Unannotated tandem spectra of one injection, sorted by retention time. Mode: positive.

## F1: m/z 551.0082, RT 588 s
223.0615;39 226.1193;42
246.0746;56 255.2284;51
262.1012;39 282.2796;75
283.2756;40 285.0034;37
295.1541;56 295.2763;44
296.2550;46 321.2334;53
327.2029;42 328.9327;70
359.9728;83 361.2357;40
363.3600;49 372.2145;50
394.0996;36 398.7584;47
439.6580;94 454.9231;43
457.1312;68 545.9501;37
547.1296;45 548.3882;81
548.4411;37 549.4078;100

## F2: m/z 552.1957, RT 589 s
207.0322;21 209.0147;10
223.0625;100 225.0416;72
226.0419;24 229.0224;15
239.0981;27 281.0543;16
282.0545;18 285.0118;78
285.0459;10 295.2681;12
295.3060;10 299.0645;62
300.0671;47 302.0742;12
318.0899;10 341.0145;16
341.0359;14 355.0695;74
356.0708;29 357.0641;35
359.0219;21 374.0692;11
415.3656;10 429.0942;11
465.9689;12 550.6297;80

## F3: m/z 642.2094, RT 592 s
223.0637;17 227.0216;14
237.0785;49 238.0787;15
239.1174;7 240.0765;8
266.9969;8 268.0009;7
268.9794;9 269.9802;7
281.0507;19 285.0089;28
286.0140;9 299.0606;37
300.0645;12 303.0188;8
339.1063;8 341.0309;7
355.0728;100 356.0706;31
357.0666;27 359.0310;57
360.0303;19 371.1128;7
373.0855;7 513.2744;8
523.2888;9 640.3972;7

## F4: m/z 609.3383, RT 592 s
184.8922;12 209.0100;11
212.0570;9 223.0768;20
226.0355;13 239.0935;10
241.2188;10 247.1402;7
258.9932;9 267.0006;25
268.9781;26 281.0506;10
283.2668;12 285.0122;10
297.0877;9 299.0690;36
301.9306;15 303.0240;12
325.2707;8 355.0686;81
374.0733;11 397.0589;13
415.0401;13 461.0398;17
549.2996;8 606.5164;8
606.5903;5 609.3321;100

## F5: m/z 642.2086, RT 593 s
185.1207;7 223.0631;19
224.0632;8 225.0477;25
228.0338;6 237.0805;66
238.0753;28 239.0787;17
270.9724;7 281.0526;22
285.0121;26 286.0121;8
299.0640;50 300.0581;10
311.1015;24 355.0679;100
356.0695;19 357.0725;16
359.0280;22 360.0352;17
361.0212;8 371.1020;7
373.0837;21 374.0770;7
419.9854;6 429.0898;9
430.0914;7 562.3669;6

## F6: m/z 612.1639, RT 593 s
203.1814;14 223.0688;32
223.1008;10 224.0785;13
224.1256;10 225.0416;72
226.0430;21 227.0263;19
267.0023;19 281.0513;33
282.0570;15 283.2733;10
285.0134;32 286.3187;8
296.2543;8 297.0711;11
299.0596;100 300.0635;32
340.2934;12 355.0695;72
356.0715;43 357.0669;17
373.0728;23 419.0166;9
497.3683;9 588.3833;10
609.3438;98 610.3391;42

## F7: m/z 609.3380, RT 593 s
177.1245;9 207.0312;14
208.0555;11 223.0637;29
225.0450;56 227.0188;10
265.0257;18 281.0503;39
285.0062;22 297.0786;13
299.0625;47 299.1389;8
300.0546;7 303.0166;15
316.8828;8 336.2176;9
341.0327;11 355.0702;61
356.0705;22 360.0268;11
400.9772;11 481.8531;9
530.3974;8 593.3685;13
606.1717;8 606.4324;8
606.5292;9 609.3392;100

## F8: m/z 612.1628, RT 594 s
207.0341;7 223.0625;56
225.0433;60 227.0220;11
227.0595;10 247.0094;8
268.9847;8 281.0512;31
285.0087;25 297.2727;10
299.0606;100 300.0630;34
301.0556;9 301.0807;10
303.0201;8 303.0677;8
355.0688;61 356.0741;48
357.0661;11 358.0794;14
374.0753;7 419.0241;11
495.4491;11 556.4938;9
609.3402;82 609.4482;8
610.3386;46 610.5265;8

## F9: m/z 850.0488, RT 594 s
198.0255;6 264.0204;5
281.0534;5 354.0425;4
355.0659;15 359.0103;3
371.1088;7 378.3059;3
384.3368;4 429.0900;14
429.2290;5 471.9574;4
473.1839;4 490.9919;4
510.2906;4 520.3660;4
551.5231;4 552.5289;4
585.4704;3 621.5341;3
638.1625;4 682.5746;4
748.1462;4 808.0016;100
809.0001;21 809.9997;4
847.5933;3 848.1581;5

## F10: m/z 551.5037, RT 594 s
223.0610;100 224.0666;24
277.2892;30 295.3096;33
310.3139;24 339.0390;26
350.9581;20 355.0671;74
356.0690;15 360.0303;23
376.4542;23 389.2528;19
394.9911;26 413.2254;30
425.9699;34 431.4905;30
468.9346;25 480.8730;27
480.9933;37 497.2791;12
515.2767;24 517.1833;15
529.7106;14 530.8727;40
545.9481;25 548.4843;37
549.5009;45 551.5070;22

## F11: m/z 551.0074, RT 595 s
197.1905;100 252.8100;54
271.1470;90 275.0599;57
278.2089;53 281.2883;51
284.9552;57 285.0104;59
295.1526;71 296.2997;87
298.2070;78 299.0577;77
314.2792;68 355.0751;77
357.0685;65 368.4427;73
371.0971;77 376.4538;68
394.4523;89 407.1499;54
424.8278;76 447.3347;73
474.3516;45 491.4002;45
543.9037;59 545.8924;63
549.3461;47 549.4843;71

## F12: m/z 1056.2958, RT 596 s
221.0861;13 225.0516;31
240.0926;11 295.1010;16
299.0592;100 300.0605;19
301.0631;14 341.0175;14
355.0662;44 356.0671;82
357.0778;19 358.1633;14
359.0224;31 371.0900;12
375.0786;13 415.0359;27
421.0076;12 421.1524;11
429.0945;47 430.0900;25
489.0583;17 503.1154;28
588.4789;11 685.3280;13
758.8762;12 831.4094;16
892.7657;14 893.7434;12

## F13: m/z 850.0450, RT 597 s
199.0097;5 234.1906;5
253.1774;5 285.0069;3
355.0634;11 365.1581;4
371.0931;6 383.3091;3
411.0961;3 419.0097;4
421.3668;3 430.0870;5
430.1562;4 439.8779;3
486.9245;4 503.0390;4
525.0797;4 534.9877;3
580.4990;5 750.4642;5
790.4920;4 808.0041;100
808.1177;3 808.9938;22
810.0163;4 846.6974;4
847.6198;4 847.7906;4

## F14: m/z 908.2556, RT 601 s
221.0784;16 225.0414;13
239.0986;41 240.0910;23
281.0572;24 295.1118;12
299.0607;48 300.0649;21
301.0610;30 337.1250;13
341.0242;17 343.0145;16
355.0673;100 356.0803;25
357.0682;60 359.0317;28
359.0918;20 360.0338;24
371.1078;13 380.1509;13
415.0478;25 418.0294;13
429.0853;56 430.0930;14
431.0788;22 474.9937;17
591.5154;15 876.0099;14

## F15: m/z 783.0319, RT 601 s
209.0181;8 251.1035;9
300.0613;10 300.0909;12
302.0690;12 349.2556;12
355.0676;24 356.0652;15
357.0654;42 358.0683;32
360.0300;8 361.0363;10
363.0208;9 371.1015;16
372.1118;15 373.1020;18
376.1060;8 420.0026;8
430.0875;13 431.0880;10
432.0794;13 433.0821;11
447.1243;11 448.1167;11
450.1214;9 565.4612;10
591.5344;15 781.1914;100

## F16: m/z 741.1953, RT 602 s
207.0365;6 225.0423;36
226.0406;10 227.0196;11
239.0975;27 240.0931;9
267.0012;7 281.0542;42
284.0339;7 285.0111;12
299.0605;100 300.0640;27
324.9901;10 325.9923;6
326.9792;8 341.0181;38
342.9952;7 344.9744;16
345.9753;9 355.0703;26
356.0643;8 357.0758;14
359.0269;69 360.0269;19
415.0367;31 416.0339;6
429.0855;10 505.1129;7

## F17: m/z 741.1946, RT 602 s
221.0871;6 225.0424;20
226.0397;5 227.0220;6
239.0947;15 240.0970;9
241.0972;4 266.9996;5
281.0521;19 282.0503;4
283.0471;7 285.0088;7
299.0626;100 300.0629;22
301.0605;16 341.0151;12
344.9746;17 345.9785;6
355.0688;17 356.0733;3
359.0287;45 360.0248;12
361.0312;6 400.9934;4
415.0352;18 416.0265;4
417.0367;7 419.0018;3

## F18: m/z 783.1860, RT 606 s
224.0651;15 225.0437;25
227.1778;11 268.9910;11
300.0614;33 302.0573;21
306.0228;14 342.9628;11
344.2963;14 355.0709;29
356.0694;18 357.0715;14
358.0648;21 359.0235;14
359.0841;13 360.0544;13
361.0388;13 373.1038;12
376.0722;13 416.0350;14
419.9977;12 431.0961;13
519.0058;12 555.0306;11
615.4835;11 781.1819;89
781.6174;12 783.1815;100

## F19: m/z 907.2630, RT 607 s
225.0427;21 239.0990;22
248.8630;17 281.0548;51
299.0586;37 301.0580;16
341.0255;14 342.0178;22
344.0114;18 355.0699;100
356.0695;48 357.0645;23
359.0237;23 360.0318;41
370.1283;17 415.0320;23
418.0345;11 428.9507;12
429.0880;73 431.0837;30
432.0934;12 478.9732;13
504.1052;12 604.5377;21
605.5374;12 651.0455;12
849.7239;12 904.1561;17

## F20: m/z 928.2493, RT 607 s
223.0648;57 225.0387;39
281.0501;35 282.0504;15
285.0109;17 297.0857;16
299.0614;69 300.0625;14
341.0238;18 355.0709;100
356.0688;73 357.0584;17
358.0709;24 359.0325;46
360.0330;39 371.1063;41
372.0986;22 373.0783;27
374.0877;15 375.0680;12
415.0547;13 429.0891;76
430.0840;17 601.5436;13
923.0110;16 923.0479;16
924.0151;61 925.0050;21

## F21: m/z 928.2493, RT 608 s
223.0658;59 225.0481;15
227.0319;15 266.9940;13
281.0509;21 285.0021;22
299.0531;21 300.0634;28
300.1021;13 301.0638;28
341.0288;11 355.0684;100
356.0664;34 357.0805;26
358.0692;12 359.0233;25
360.0336;40 361.0523;11
371.1053;25 371.2531;14
373.1074;17 413.2479;11
415.0358;12 429.0881;27
430.0964;23 431.0851;32
446.1431;11 924.0042;52

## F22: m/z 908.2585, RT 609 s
207.0266;12 221.0825;49
225.0450;23 239.0944;57
240.0959;26 241.0969;14
281.0513;12 285.0113;17
295.1055;12 299.0562;22
300.0606;18 341.0180;30
343.0125;12 355.0748;81
356.0712;100 357.0613;12
359.0289;42 361.0298;19
363.0403;11 415.0237;11
418.9590;10 429.0913;79
431.1059;11 474.9919;14
475.9897;10 489.0522;11
507.1278;10 906.7527;14

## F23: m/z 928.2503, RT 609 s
224.0680;8 225.0400;6
239.0963;8 281.0492;21
285.0122;14 299.0617;37
300.0759;6 301.0608;10
341.0121;12 342.0182;7
355.0703;100 356.0706;19
357.0719;21 358.0821;7
359.0251;13 360.0222;9
361.0276;14 371.0956;7
373.0798;6 415.0473;8
429.0906;45 429.1307;7
430.0874;47 431.0995;10
432.1036;10 487.0355;14
924.0115;20 925.0115;14

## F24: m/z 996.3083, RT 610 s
223.0639;10 239.1346;7
267.9990;8 281.0533;12
285.0092;12 286.0129;12
297.0816;15 299.0623;37
303.0185;9 341.0152;12
355.0683;100 356.0739;40
357.0627;22 359.0335;40
360.0305;17 371.1099;18
372.1020;11 373.0955;17
375.0872;12 418.0352;6
429.0898;36 430.0867;20
431.0922;14 431.1033;15
445.1293;10 446.1136;6
503.1094;9 921.9940;6

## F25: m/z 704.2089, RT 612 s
223.0690;36 264.2709;14
278.2474;17 279.2786;15
281.0521;17 283.2742;23
285.0141;39 286.0160;44
299.0684;31 319.2422;13
339.2958;14 341.0176;30
355.0718;100 356.0691;49
357.0674;18 359.0277;37
373.1020;19 430.1112;15
479.3421;15 481.1851;13
552.4608;14 562.3741;14
563.5050;16 589.5313;46
603.5334;18 604.5425;41
643.5214;20 701.6085;13

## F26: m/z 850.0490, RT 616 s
199.1494;4 285.0087;4
303.0189;5 335.1608;3
342.0211;4 355.0690;18
359.0307;7 371.0938;4
402.9492;5 429.0507;4
464.2225;6 498.2328;7
523.9453;4 534.2706;4
540.3516;5 563.5163;4
576.5238;3 606.9952;5
616.5521;4 683.4491;5
694.9733;3 753.5629;3
794.9473;3 796.5497;3
807.9990;100 809.0032;17
813.1968;5 847.4619;4

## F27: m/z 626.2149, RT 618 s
207.0351;4 223.0641;34
224.0685;5 225.0428;45
227.0212;6 267.0009;10
268.9767;6 281.0516;20
282.0508;6 283.0480;4
285.0084;39 286.0106;11
287.0128;6 299.0616;85
300.0611;11 301.0604;4
341.0156;15 342.0189;7
343.0038;4 355.0698;100
356.0713;36 357.0662;16
359.0269;36 360.0285;9
371.0994;7 372.1057;4
373.0896;7 429.0820;7

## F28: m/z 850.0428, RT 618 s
281.0540;9 289.1012;4
297.0880;11 298.0483;7
299.0626;5 299.1287;6
323.9742;5 355.0810;5
356.0796;16 360.0245;5
371.1088;6 425.1774;5
445.1313;4 495.8120;5
555.1285;5 580.2678;7
605.9806;6 648.4216;5
675.9816;4 678.9978;4
693.0507;7 693.9966;6
731.3809;5 738.5474;4
801.8593;5 808.0046;100
808.9886;29 846.6733;5

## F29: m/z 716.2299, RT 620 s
223.0654;20 225.0433;11
227.0238;6 237.0788;57
238.0805;15 266.9989;6
268.9816;5 281.0523;15
285.0114;29 297.0813;11
299.0610;44 300.0649;11
301.0581;7 311.0968;5
341.0199;31 343.0118;5
355.0702;100 356.0695;33
357.0670;22 359.0284;78
360.0299;14 361.0291;13
371.0970;13 373.0890;10
429.0902;21 430.0881;10
431.0850;6 603.5439;6

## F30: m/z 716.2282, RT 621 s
223.0650;17 224.0674;7
225.0440;12 237.0792;65
238.0789;12 239.0815;5
267.0032;6 281.0520;15
285.0114;16 297.0811;6
299.0626;34 300.0583;8
303.0240;6 341.0180;23
342.0221;10 343.0200;6
355.0696;100 356.0721;27
357.0689;23 359.0285;65
360.0284;21 361.0277;11
371.0999;9 372.1027;5
373.0848;8 429.0859;20
430.0892;11 603.5269;11

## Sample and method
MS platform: maXis
Sample: run type: blank; method: C18 reversed phase, ESI, maXis Q-TOF
Title: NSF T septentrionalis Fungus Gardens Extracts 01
